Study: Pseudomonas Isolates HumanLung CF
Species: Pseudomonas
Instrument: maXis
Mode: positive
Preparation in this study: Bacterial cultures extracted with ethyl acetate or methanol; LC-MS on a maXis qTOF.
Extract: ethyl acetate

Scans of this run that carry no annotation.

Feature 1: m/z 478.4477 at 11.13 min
(135.0211 15) | (149.0398 15) | (154.0811 8) | (155.1722 10) | (211.0778 8) |
(239.2932 9) | (284.2309 11) | (327.2876 10) | (354.8766 10) | (387.2696 9) |
(419.2987 8) | (433.3918 9) | (434.4228 8) | (441.3691 14) | (460.3436 10) |
(475.8741 8) | (476.5538 100) | (478.4480 14)

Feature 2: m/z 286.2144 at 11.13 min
(86.0954 20) | (106.1011 20) | (133.1120 27) | (135.0774 28) | (147.0899 21) |
(164.8491 21) | (170.0372 20) | (175.0883 100) | (182.8974 23) | (186.0845 79) |
(188.0999 39) | (191.0651 23) | (196.1594 17) | (202.1206 17) | (203.0609 23) |
(214.1242 27) | (218.9496 17) | (219.0497 26)

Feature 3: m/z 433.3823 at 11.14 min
(122.1111 9) | (141.1544 13) | (141.1828 8) | (149.0446 28) | (150.0517 11) |
(158.9860 16) | (177.1413 11) | (179.1196 9) | (226.9843 100) | (227.9931 14) |
(321.2028 9) | (334.0274 13) | (362.9741 13) | (365.1484 10) | (415.3268 11) |
(422.0482 10) | (430.3900 13) | (431.3564 9)

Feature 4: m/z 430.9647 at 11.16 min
(141.1828 13) | (149.0452 40) | (158.9850 20) | (167.0532 14) | (177.1387 9) |
(209.1053 11) | (226.9827 100) | (228.9965 17) | (361.1633 9) | (372.3741 11) |
(401.2544 9) | (415.1558 9) | (415.3069 13) | (428.3111 11) | (429.2295 20) |
(429.3004 11) | (429.3280 13) | (429.3774 33)

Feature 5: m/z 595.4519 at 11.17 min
(97.1142 52) | (112.0679 37) | (135.0595 45) | (173.1001 40) | (178.0409 40) |
(252.1745 38) | (287.0941 43) | (327.1215 43) | (427.2885 44) | (440.8484 51) |
(456.2721 40) | (461.9682 36) | (483.2933 42) | (525.3557 100) | (526.3845 53) |
(537.4049 36) | (551.3961 39) | (558.4192 38)

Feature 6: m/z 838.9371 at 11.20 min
(146.1039 11) | (173.1006 12) | (188.8555 11) | (193.1565 11) | (226.9836 38) |
(239.2800 12) | (248.0651 46) | (266.0071 17) | (266.0779 100) | (267.0800 16) |
(321.1256 11) | (566.9676 21) | (575.5803 13) | (577.5964 12) | (634.9675 13) |
(733.5671 11) | (771.5936 22) | (772.6085 11)

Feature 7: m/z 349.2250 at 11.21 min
(160.1563 44) | (192.2170 44) | (218.2041 64) | (227.0107 57) | (233.2256 52) |
(236.9629 48) | (258.0063 45) | (279.1329 48) | (282.1864 45) | (293.2088 50) |
(293.7269 57) | (306.2086 45) | (310.2154 49) | (312.1846 50) | (323.1642 58) |
(345.9628 60) | (347.1836 100) | (347.2198 54)

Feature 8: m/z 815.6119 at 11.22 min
(152.0875 17) | (226.0823 18) | (239.2654 25) | (247.2789 17) | (248.0632 16) |
(265.2909 24) | (266.0767 37) | (271.0104 27) | (311.3004 23) | (316.2585 16) |
(575.5822 17) | (576.5881 30) | (577.5995 100) | (578.6028 23) | (732.5527 20) |
(742.9404 17) | (748.5787 37) | (813.7169 20)

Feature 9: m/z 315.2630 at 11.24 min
(75.0260 71) | (134.0025 46) | (135.0179 53) | (142.1429 49) | (168.1024 54) |
(173.8391 48) | (173.9572 51) | (174.0780 45) | (175.0858 45) | (187.0852 66) |
(211.2660 45) | (225.1794 71) | (227.1184 57) | (237.1986 46) | (242.2449 60) |
(269.7352 66) | (273.2005 49) | (313.2488 100)

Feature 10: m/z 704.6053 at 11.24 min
(226.9824 29) | (271.1161 24) | (294.3180 17) | (313.3245 16) | (335.1451 13) |
(362.9835 20) | (430.9728 25) | (495.3379 56) | (498.9599 15) | (551.4066 17) |
(560.7538 13) | (561.5663 23) | (563.5762 100) | (564.5851 40) | (565.6110 21) |
(640.4951 13) | (702.6706 18) | (704.6158 17)

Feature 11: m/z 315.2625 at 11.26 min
(108.9665 35) | (127.8631 36) | (135.1367 28) | (143.0801 44) | (157.1456 29) |
(181.9503 36) | (186.1560 40) | (187.0313 35) | (187.0802 36) | (188.1077 31) |
(234.9135 36) | (243.1393 35) | (245.1384 48) | (286.2773 29) | (297.1968 35) |
(298.9075 37) | (303.6669 30) | (313.2606 100)

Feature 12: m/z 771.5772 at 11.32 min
(120.9835 24) | (158.9848 47) | (195.0316 43) | (209.1850 27) | (226.9833 100) |
(294.0092 28) | (294.9790 24) | (339.3323 25) | (362.9746 36) | (385.0630 25) |
(430.9765 42) | (498.9776 29) | (619.5005 30) | (634.9663 41) | (714.5860 28) |
(767.6510 36) | (767.7027 26) | (769.6091 35)

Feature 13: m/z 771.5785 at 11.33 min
(108.1020 21) | (118.1373 22) | (195.0318 46) | (206.1649 22) | (218.9982 21) |
(226.9837 100) | (404.0359 21) | (430.9712 39) | (434.2169 21) | (441.3748 29) |
(441.8253 22) | (498.9730 55) | (566.9689 39) | (576.5835 32) | (611.6096 21) |
(612.4858 22) | (656.8937 21) | (657.5620 21)

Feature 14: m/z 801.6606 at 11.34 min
(199.0083 50) | (266.0827 47) | (270.3190 50) | (271.0153 56) | (280.8992 58) |
(362.9742 48) | (430.9738 52) | (438.3523 50) | (464.9826 46) | (498.3371 51) |
(608.9846 54) | (644.2008 55) | (698.5629 48) | (732.5557 66) | (733.5696 67) |
(734.5655 57) | (780.4275 52) | (799.6052 100)

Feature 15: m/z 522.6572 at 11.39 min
(101.0965 56) | (107.9844 68) | (141.1189 82) | (165.0376 58) | (184.1583 64) |
(195.1512 81) | (221.0945 75) | (232.1712 74) | (233.1424 73) | (317.9690 60) |
(384.9613 57) | (386.9315 73) | (455.3820 99) | (486.3514 70) | (506.6006 100) |
(519.3959 57) | (519.5268 65) | (519.8698 62)

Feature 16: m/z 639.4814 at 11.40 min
(133.1076 63) | (149.1980 72) | (214.1566 67) | (283.2951 100) | (301.2399 67) |
(310.3527 61) | (311.3436 86) | (380.3158 67) | (391.2667 63) | (420.4287 74) |
(462.2228 69) | (569.4045 89) | (585.1177 72) | (591.3917 63) | (593.6730 68) |
(637.4850 88) | (637.6378 97) | (637.9535 76)

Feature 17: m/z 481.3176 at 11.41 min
(128.9983 29) | (242.0285 28) | (301.1017 32) | (315.1066 24) | (320.2313 26) |
(349.2358 23) | (414.3674 27) | (438.5223 24) | (441.3613 100) | (442.3654 42) |
(465.3596 24) | (465.4841 27) | (465.5442 23) | (474.3683 24) | (478.3679 23) |
(478.5742 53) | (479.2966 32) | (479.5353 28)

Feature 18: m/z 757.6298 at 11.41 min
(147.0016 39) | (158.9895 34) | (184.1011 97) | (231.1306 34) | (309.2495 38) |
(325.2537 34) | (501.4864 35) | (591.6288 34) | (659.4052 34) | (685.5343 71) |
(710.0591 36) | (712.4918 77) | (713.5003 50) | (753.4111 36) | (754.6219 40) |
(754.6696 47) | (755.5679 100) | (756.1116 35)

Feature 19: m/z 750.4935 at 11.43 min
(213.1885 4) | (226.9848 6) | (228.2427 5) | (255.9848 4) | (431.9893 4) |
(530.0128 4) | (594.7852 4) | (611.6080 4) | (684.5278 4) | (693.4591 15) |
(696.4540 4) | (709.3717 4) | (709.4854 100) | (710.4894 48) | (711.4843 44) |
(712.4870 22) | (713.4884 9) | (748.6036 13)

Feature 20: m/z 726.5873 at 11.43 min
(55.9185 20) | (113.1487 22) | (120.9851 31) | (127.1050 21) | (164.0327 56) |
(173.1396 21) | (184.1003 20) | (225.2100 20) | (230.1550 20) | (301.1681 18) |
(563.5908 65) | (564.5915 18) | (585.5689 23) | (589.6019 33) | (590.6041 24) |
(685.5368 100) | (686.5475 64) | (724.6266 21)

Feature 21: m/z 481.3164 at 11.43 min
(127.1700 29) | (148.9554 25) | (211.1249 30) | (217.1111 26) | (227.1972 26) |
(359.1980 27) | (383.4041 32) | (405.0326 27) | (408.2225 26) | (411.8084 31) |
(441.3646 100) | (442.3650 30) | (443.3828 28) | (448.8254 27) | (478.2798 26) |
(478.3839 31) | (478.5594 35) | (479.3756 30)

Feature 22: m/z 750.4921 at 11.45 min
(233.2274 5) | (427.2853 5) | (428.2827 4) | (441.3618 6) | (543.0008 8) |
(575.5828 4) | (589.6055 5) | (611.5779 6) | (631.5131 4) | (693.4388 4) |
(694.4496 5) | (695.4388 5) | (709.4827 100) | (710.4882 61) | (711.4819 52) |
(712.4791 23) | (713.4963 8) | (748.5906 22)

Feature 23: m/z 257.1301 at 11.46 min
(123.9583 47) | (146.0789 51) | (173.1277 42) | (175.0838 81) | (177.0269 55) |
(184.1015 58) | (184.1420 34) | (188.0971 36) | (232.0650 36) | (239.1769 37) |
(239.2091 55) | (253.2014 52) | (255.1851 100) | (255.2351 39)

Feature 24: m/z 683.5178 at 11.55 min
(74.9622 39) | (155.0945 39) | (166.9293 40) | (219.2493 39) | (240.1508 100) |
(241.1571 64) | (244.1465 43) | (305.2196 50) | (342.0547 44) | (399.2930 39) |
(403.1831 42) | (547.5600 41) | (615.5901 50) | (618.4741 45) | (663.4846 41) |
(663.5599 68) | (681.5386 42) | (681.6125 58)

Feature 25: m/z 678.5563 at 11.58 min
(63.9236 46) | (179.1393 60) | (221.1138 52) | (225.1353 45) | (297.3265 48) |
(336.9836 100) | (475.0130 51) | (485.9030 59) | (493.3881 47) | (535.5526 48) |
(558.3953 55) | (559.4113 59) | (572.6190 51) | (583.1807 49) | (613.4371 62) |
(663.7620 46) | (675.4760 60) | (675.8535 59)

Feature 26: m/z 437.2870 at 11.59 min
(122.1126 64) | (184.9088 59) | (223.1486 64) | (227.9208 59) | (231.0163 69) |
(232.9256 69) | (236.0488 57) | (260.1947 64) | (283.8946 60) | (294.9774 59) |
(298.0611 60) | (310.1954 67) | (313.1497 69) | (343.8391 61) | (419.4413 59) |
(422.9415 63) | (434.1500 64) | (435.2762 100)

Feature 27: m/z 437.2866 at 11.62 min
(149.0450 46) | (226.9833 41) | (233.1400 41) | (245.0929 32) | (253.1705 54) |
(271.0175 42) | (276.2344 32) | (281.9686 34) | (301.0074 37) | (320.9178 42) |
(345.2371 37) | (352.1593 39) | (378.2368 32) | (392.3083 32) | (435.2900 32) |
(435.3660 100)

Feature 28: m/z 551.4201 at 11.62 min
(66.9989 53) | (90.9918 49) | (122.1133 57) | (158.9868 50) | (195.1547 57) |
(276.7969 53) | (277.1943 51) | (282.3095 50) | (283.3051 59) | (287.1872 53) |
(314.2265 53) | (415.9585 67) | (425.2907 62) | (427.3662 50) | (447.8695 55) |
(481.3119 100) | (482.3265 70) | (504.3077 49)

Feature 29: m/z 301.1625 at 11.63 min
(134.0784 37) | (146.0768 40) | (147.1249 42) | (149.8746 36) | (178.1416 36) |
(189.0490 42) | (202.0725 42) | (204.2052 42) | (205.7864 54) | (234.1285 43) |
(239.1853 32) | (241.2670 33) | (243.1561 43) | (260.3218 53) | (263.8620 49) |
(283.2039 50) | (299.1464 100) | (299.2296 42)

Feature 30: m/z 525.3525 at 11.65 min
(128.0993 42) | (130.0085 41) | (239.1254 35) | (250.1608 43) | (285.1470 40) |
(288.2322 35) | (291.2723 37) | (297.2133 42) | (297.2548 38) | (303.9788 42) |
(351.0573 35) | (386.2612 33) | (455.3816 100) | (506.5981 34) | (522.0707 42) |
(522.5867 53) | (522.6828 80) | (523.6580 63)

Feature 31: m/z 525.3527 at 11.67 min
(108.0959 40) | (175.0284 44) | (232.1709 38) | (257.0067 41) | (260.2021 40) |
(270.3161 42) | (283.1585 43) | (325.0328 35) | (329.1678 37) | (348.3417 43) |
(374.4611 48) | (395.2298 35) | (468.8572 39) | (485.6709 35) | (522.3674 41) |
(522.6721 100) | (523.3183 41) | (523.6759 57)

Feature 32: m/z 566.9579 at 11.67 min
(98.9986 27) | (129.1083 25) | (158.9881 76) | (173.1040 25) | (226.9857 100) |
(266.0052 35) | (273.1961 24) | (294.9843 53) | (362.9818 70) | (379.3539 25) |
(401.9873 26) | (407.6804 26) | (430.9785 91) | (438.3612 25) | (487.0576 26) |
(506.6161 25) | (564.6873 26) | (565.4450 62)

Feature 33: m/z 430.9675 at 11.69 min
(96.8916 5) | (133.1073 5) | (147.1383 4) | (149.0416 5) | (158.9869 12) |
(165.1883 5) | (179.2045 5) | (226.9851 100) | (294.9799 6) | (307.2424 5) |
(311.3332 7) | (312.3627 6) | (326.2646 4) | (362.9839 5) | (384.3873 5) |
(415.3192 7) | (429.3419 10) | (429.3829 28)

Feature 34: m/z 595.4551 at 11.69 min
(226.9859 100) | (227.1623 48) | (256.9960 53) | (360.1536 47) | (363.9586 53) |
(441.3661 45) | (444.0247 45) | (471.3123 46) | (481.3395 45) | (489.8239 45) |
(525.3650 64) | (526.3675 63) | (529.4130 62) | (547.3494 66) | (550.4728 45) |
(560.4382 52) | (562.9139 47) | (592.9958 48)

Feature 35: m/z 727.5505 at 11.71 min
(164.0337 28) | (224.1978 22) | (265.2927 21) | (266.0009 21) | (267.1953 22) |
(322.9173 24) | (422.3269 21) | (489.4469 27) | (528.9387 24) | (589.6093 100) |
(592.9396 21) | (683.5854 24) | (685.5385 76) | (686.5340 79) | (690.6634 22) |
(724.0814 28) | (725.5055 22) | (725.6063 31)

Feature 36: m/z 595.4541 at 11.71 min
(171.0973 47) | (179.1012 39) | (226.9932 60) | (251.1830 38) | (284.9673 45) |
(299.2531 41) | (312.3743 48) | (335.2984 50) | (383.3009 38) | (391.9823 41) |
(420.9541 55) | (458.0259 43) | (459.0571 44) | (459.9699 41) | (525.3674 100) |
(526.3722 48) | (593.4926 51) | (593.5783 39)

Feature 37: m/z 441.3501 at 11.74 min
(198.1111 39) | (219.0101 37) | (245.1042 44) | (265.9952 33) | (287.1905 35) |
(317.9363 36) | (323.1733 33) | (327.8835 34) | (340.2373 38) | (343.9839 44) |
(394.3635 38) | (416.3880 35) | (438.3024 58) | (438.5328 100) | (439.3148 57) |
(439.3651 34) | (439.5344 51) | (439.8242 42)

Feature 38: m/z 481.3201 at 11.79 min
(123.1195 30) | (144.0978 28) | (189.0608 29) | (211.0499 26) | (228.2693 26) |
(254.1700 39) | (315.3577 27) | (364.9561 30) | (382.3674 27) | (399.3728 27) |
(415.3358 27) | (438.5257 64) | (441.3634 100) | (442.3612 44) | (463.2709 31) |
(478.5605 32) | (479.3138 45) | (479.3705 26)

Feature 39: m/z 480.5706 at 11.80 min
(133.1567 34) | (215.1251 33) | (228.2572 31) | (245.1626 29) | (275.2082 32) |
(284.3358 49) | (395.1016 32) | (419.3357 31) | (434.2737 29) | (438.5331 35) |
(440.0858 46) | (441.3553 100) | (442.3574 54) | (467.0991 35) | (477.3624 31) |
(477.5606 59) | (478.3516 51) | (478.5562 29)

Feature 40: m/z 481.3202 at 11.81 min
(134.1091 35) | (164.0159 47) | (256.3018 62) | (279.2436 35) | (281.0320 39) |
(313.3294 36) | (327.9007 38) | (360.9607 34) | (423.8956 50) | (434.3893 35) |
(438.5244 51) | (441.3625 100) | (442.3567 59) | (461.8552 35) | (465.5139 42) |
(474.3694 39) | (478.3058 41) | (478.3693 80)

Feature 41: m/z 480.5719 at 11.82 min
(155.0891 33) | (156.1068 34) | (191.1130 34) | (195.1641 36) | (201.1752 35) |
(210.0770 51) | (218.1359 35) | (228.2724 36) | (273.1392 38) | (299.7468 37) |
(339.2535 37) | (413.3190 36) | (424.1619 33) | (438.5277 100) | (441.3635 47) |
(442.3572 44) | (450.4612 34) | (477.5572 75)

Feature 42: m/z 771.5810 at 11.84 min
(108.0951 42) | (130.0071 42) | (168.0088 27) | (177.0237 31) | (197.0424 30) |
(203.2097 24) | (226.9824 100) | (260.2185 25) | (373.0214 24) | (430.9820 67) |
(484.3594 24) | (530.9279 25) | (688.5584 26) | (702.9550 28) | (705.5636 23) |
(736.9950 26) | (769.5987 35) | (769.7437 53)

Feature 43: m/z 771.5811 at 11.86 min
(135.0221 9) | (158.9817 9) | (195.0268 15) | (216.9573 7) | (226.9825 20) |
(248.1233 7) | (362.9790 12) | (430.9727 14) | (469.9944 11) | (498.9755 10) |
(566.9588 7) | (686.8566 7) | (702.9577 11) | (703.4924 7) | (769.6063 14) |
(769.6553 9) | (769.7382 9) | (771.5916 100)

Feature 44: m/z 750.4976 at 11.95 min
(365.8061 4) | (383.2998 3) | (394.0720 4) | (407.0101 3) | (577.6206 3) |
(583.3735 5) | (589.6067 5) | (653.4055 5) | (655.4222 3) | (693.4506 8) |
(695.4613 5) | (709.4846 100) | (710.4872 50) | (711.4845 33) | (712.4854 25) |
(713.4908 6) | (725.9332 4) | (748.5905 5)

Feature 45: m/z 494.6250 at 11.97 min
(60.9499 35) | (90.9923 34) | (158.9865 46) | (176.0111 41) | (226.9836 59) |
(240.2989 33) | (281.2123 39) | (289.1693 28) | (307.2296 30) | (382.7569 26) |
(386.0574 28) | (409.2025 26) | (437.3148 28) | (455.3781 100) | (456.3891 27) |
(464.8274 29) | (491.3691 29) | (491.5676 49)

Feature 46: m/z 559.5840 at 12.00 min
(179.8584 47) | (182.1580 48) | (195.1350 47) | (201.1795 55) | (273.1709 41) |
(292.2894 41) | (294.9796 42) | (299.3600 41) | (371.3310 54) | (422.9586 53) |
(461.3452 43) | (474.9973 48) | (493.3286 42) | (515.3745 41) | (545.6070 41) |
(556.6316 100) | (557.3896 90) | (557.5666 95)

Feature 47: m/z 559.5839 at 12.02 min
(199.1980 59) | (215.2120 60) | (216.9612 63) | (231.1245 56) | (251.0923 58) |
(294.9838 58) | (308.3229 56) | (312.3453 67) | (329.2529 54) | (487.1837 60) |
(515.4008 60) | (516.4708 57) | (518.3446 54) | (525.4177 67) | (529.3920 64) |
(529.8975 58) | (556.6339 100) | (557.6234 62)

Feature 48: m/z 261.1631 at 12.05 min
(54.0315 33) | (58.9340 35) | (64.9875 50) | (123.9082 25) | (127.9587 25) |
(146.0804 29) | (146.1201 28) | (169.8224 24) | (175.0905 100) | (187.0901 55) |
(188.1032 34) | (195.1024 37) | (204.0522 28) | (206.9646 27) | (216.1298 28) |
(239.9746 25) | (259.1584 53) | (259.2337 26)

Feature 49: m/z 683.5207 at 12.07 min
(210.1368 53) | (213.1735 48) | (226.9923 51) | (240.1486 75) | (241.1522 87) |
(242.1679 79) | (258.0609 54) | (258.1728 58) | (266.0094 100) | (312.0345 48) |
(427.3769 55) | (457.4142 49) | (513.3237 53) | (663.5660 61) | (680.8068 65) |
(681.5190 63) | (681.5641 73) | (681.7260 54)

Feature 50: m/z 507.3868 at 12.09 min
(108.0962 33) | (158.9952 45) | (171.0844 72) | (188.1333 43) | (256.3003 48) |
(257.3193 38) | (266.0019 57) | (336.3159 32) | (347.3041 32) | (381.2494 39) |
(437.2995 45) | (438.3055 41) | (441.3629 100) | (459.2832 47) | (496.3874 37) |
(504.5237 53) | (504.5942 43) | (505.4096 72)

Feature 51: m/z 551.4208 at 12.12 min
(134.1401 22) | (203.1473 22) | (211.2310 22) | (254.1817 22) | (265.9984 34) |
(270.3173 42) | (283.0028 22) | (283.3064 29) | (311.3392 62) | (312.3478 35) |
(320.1808 22) | (426.2826 22) | (465.3072 33) | (481.3311 100) | (482.3303 34) |
(534.5645 25) | (536.5493 23) | (549.4098 33)

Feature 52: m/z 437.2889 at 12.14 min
(82.9402 82) | (112.0655 57) | (179.8405 63) | (212.2308 58) | (231.0555 72) |
(233.1563 50) | (279.2737 56) | (300.9648 57) | (301.0093 56) | (305.0238 53) |
(331.2172 50) | (353.2792 50) | (394.3635 57) | (434.3374 65) | (434.4992 74) |
(435.2463 47) | (435.2879 100) | (435.4537 50)

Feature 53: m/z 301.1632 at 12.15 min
(130.0063 100) | (157.0723 44) | (165.0363 47) | (173.0742 59) | (175.0957 38) |
(177.1401 38) | (220.8832 65) | (227.1192 44) | (231.0374 47) | (233.1047 46) |
(246.0702 38) | (254.2273 53) | (255.1958 55) | (258.2118 38) | (261.1457 51) |
(299.1610 54) | (299.2225 40) | (299.2690 77)

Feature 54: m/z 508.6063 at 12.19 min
(123.1353 60) | (157.1059 58) | (171.1125 62) | (245.1739 58) | (245.2518 60) |
(247.1125 60) | (256.3014 85) | (267.0003 67) | (276.2215 56) | (284.3431 100) |
(311.2644 55) | (326.4027 72) | (393.1463 62) | (441.2519 60) | (441.3702 71) |
(453.1855 62) | (505.5277 62) | (505.8793 72)

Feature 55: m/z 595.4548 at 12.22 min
(102.0642 30) | (158.9888 27) | (265.9985 19) | (294.9899 20) | (310.3648 19) |
(311.3436 22) | (315.2177 24) | (347.2324 21) | (349.2546 23) | (443.8785 21) |
(490.4196 20) | (520.4604 27) | (525.3764 100) | (525.4136 43) | (527.3742 19) |
(530.0370 19) | (593.4557 33) | (593.6066 65)

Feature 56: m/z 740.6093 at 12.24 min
(136.1269 14) | (164.0330 51) | (186.0158 18) | (195.0384 23) | (228.9931 15) |
(288.0760 14) | (408.8197 16) | (413.2713 16) | (442.0200 14) | (575.5899 19) |
(577.6111 41) | (578.6135 21) | (599.5817 24) | (600.5987 14) | (697.5847 19) |
(736.5956 22) | (737.6045 18) | (738.6179 100)

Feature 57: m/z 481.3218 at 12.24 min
(58.9643 26) | (165.0406 25) | (266.1815 31) | (290.2280 28) | (338.1866 32) |
(353.2213 25) | (353.2475 30) | (357.1589 25) | (408.2727 28) | (411.2735 25) |
(411.3018 25) | (413.3179 28) | (433.3778 37) | (441.3641 100) | (454.1419 27) |
(465.9424 28) | (477.5027 34) | (478.3695 25)

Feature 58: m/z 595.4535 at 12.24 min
(97.1173 45) | (180.0478 42) | (186.1135 39) | (197.9972 39) | (217.1354 40) |
(259.1545 49) | (363.0759 45) | (431.2512 48) | (441.2798 49) | (469.3158 45) |
(525.3692 48) | (525.5380 47) | (526.3735 100) | (549.1356 50) | (553.9254 51) |
(563.4069 59) | (593.3079 45) | (593.6049 100)

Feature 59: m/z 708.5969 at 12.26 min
(383.1904 7) | (439.2626 22) | (440.2799 8) | (473.7601 6) | (495.3347 100) |
(496.3396 28) | (497.3352 6) | (551.4030 34) | (552.4105 17) | (553.4114 6) |
(607.4742 23) | (608.4802 11) | (653.4353 6) | (663.5390 67) | (664.5470 21) |
(665.5519 8) | (706.5471 6) | (706.6004 6)

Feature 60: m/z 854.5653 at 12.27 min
(226.1236 8) | (244.1592 8) | (372.1585 8) | (398.8579 10) | (430.9729 11) |
(441.3618 12) | (446.0519 8) | (458.3436 8) | (488.3119 9) | (558.0046 9) |
(621.3890 11) | (739.7800 9) | (788.4575 8) | (850.6393 10) | (852.5781 8) |
(852.6983 11) | (852.8290 9) | (854.5754 100)

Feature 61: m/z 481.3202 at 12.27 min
(122.1207 22) | (139.0918 19) | (147.0983 18) | (161.0874 25) | (169.1770 18) |
(243.1528 19) | (311.3336 25) | (336.3660 17) | (407.2909 20) | (408.2794 19) |
(411.2722 21) | (424.2783 22) | (441.3595 100) | (442.3630 40) | (459.3069 21) |
(478.3229 18) | (479.2688 18) | (479.3096 19)

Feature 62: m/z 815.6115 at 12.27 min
(67.9305 8) | (147.1417 7) | (150.1473 27) | (151.1515 11) | (265.2911 7) |
(424.8276 7) | (433.0905 8) | (437.2990 7) | (505.3939 7) | (515.3734 7) |
(562.4553 7) | (575.5932 8) | (576.5743 10) | (685.1276 7) | (685.5381 8) |
(811.6718 8) | (813.5967 15) | (815.6234 100)

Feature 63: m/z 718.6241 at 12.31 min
(108.0934 7) | (164.0308 12) | (239.2695 11) | (265.2913 17) | (282.3201 19) |
(322.1392 8) | (495.3383 8) | (551.6052 8) | (575.5887 20) | (576.5846 12) |
(577.6014 100) | (578.6043 27) | (579.6108 18) | (714.6000 8) | (715.5103 10) |
(715.6085 15) | (716.4817 7) | (716.6141 17)

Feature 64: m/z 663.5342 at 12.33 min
(251.0845 8) | (327.1301 9) | (363.2218 6) | (381.7978 6) | (383.1964 26) |
(384.2014 15) | (439.2684 85) | (440.2696 43) | (441.2770 7) | (487.4273 6) |
(495.3391 100) | (496.3419 48) | (551.4118 12) | (552.4055 7) | (607.4852 28) |
(608.4869 20) | (609.4700 7) | (661.5262 7)

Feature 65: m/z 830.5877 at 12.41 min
(165.1679 9) | (168.0060 11) | (173.1045 50) | (177.0180 8) | (186.0116 11) |
(415.2898 21) | (480.3283 14) | (481.3442 11) | (484.3393 8) | (584.4896 9) |
(759.6478 8) | (760.5822 10) | (761.5995 8) | (762.6171 100) | (763.6356 35) |
(765.5691 11) | (827.8170 9) | (828.8474 9)

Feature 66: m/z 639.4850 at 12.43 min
(134.1405 6) | (158.9911 6) | (244.1934 5) | (308.3307 7) | (310.3464 8) |
(312.3632 6) | (385.2578 6) | (428.3373 5) | (437.0125 6) | (495.3969 5) |
(569.3878 27) | (586.3365 6) | (595.4705 5) | (597.4804 6) | (609.9622 6) |
(636.6826 6) | (637.4523 5) | (639.4937 100)

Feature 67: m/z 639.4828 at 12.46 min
(99.0931 6) | (132.1133 6) | (136.1288 6) | (158.9903 6) | (257.8702 6) |
(308.3320 9) | (309.3373 6) | (313.2411 7) | (325.2538 6) | (444.0378 6) |
(496.2435 6) | (506.1595 6) | (544.4015 8) | (569.3862 8) | (590.6501 8) |
(621.4831 6) | (637.6109 8) | (639.4809 100)

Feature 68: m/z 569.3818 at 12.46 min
(140.0627 8) | (158.9828 8) | (226.9764 16) | (283.2850 8) | (293.2405 9) |
(294.9785 10) | (305.2007 8) | (309.2463 8) | (362.9704 16) | (430.9703 14) |
(477.3448 10) | (507.5840 9) | (523.6185 15) | (530.5872 18) | (531.5932 13) |
(551.0276 8) | (567.6748 9) | (569.3839 100)

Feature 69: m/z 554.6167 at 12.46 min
(270.3132 15) | (271.3207 5) | (283.2948 7) | (288.3321 5) | (311.3298 8) |
(315.2234 6) | (353.9589 5) | (387.1765 6) | (473.5442 6) | (508.1445 7) |
(508.6070 100) | (509.6095 30) | (510.6069 8) | (534.6252 8) | (551.4229 23) |
(552.4215 19) | (552.7009 6) | (554.6166 41)

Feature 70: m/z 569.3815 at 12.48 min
(158.9835 15) | (175.0685 8) | (242.9439 8) | (285.0930 9) | (297.3231 9) |
(300.2776 8) | (311.3459 11) | (362.9703 15) | (363.6718 10) | (375.2949 8) |
(414.4389 8) | (430.9588 27) | (458.9920 12) | (506.5924 9) | (526.4134 9) |
(530.5833 17) | (531.5640 11) | (569.3821 100)

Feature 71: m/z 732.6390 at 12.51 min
(78.9084 14) | (165.0382 13) | (167.9976 22) | (184.0954 100) | (280.2922 13) |
(391.9626 14) | (413.2569 17) | (415.2677 20) | (437.2528 18) | (438.3455 13) |
(480.3054 21) | (589.5848 29) | (590.6021 22) | (591.5985 21) | (728.5607 13) |
(729.5355 15) | (730.5596 17) | (732.6401 56)

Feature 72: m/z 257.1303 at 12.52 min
(61.9687 8) | (62.9120 10) | (166.0315 8) | (168.1508 8) | (175.0878 21) |
(175.1080 9) | (194.8096 8) | (197.1355 11) | (200.1445 10) | (215.1903 8) |
(223.1465 7) | (225.1663 8) | (239.1846 16) | (240.1761 7) | (255.1855 9) |
(257.1290 100)
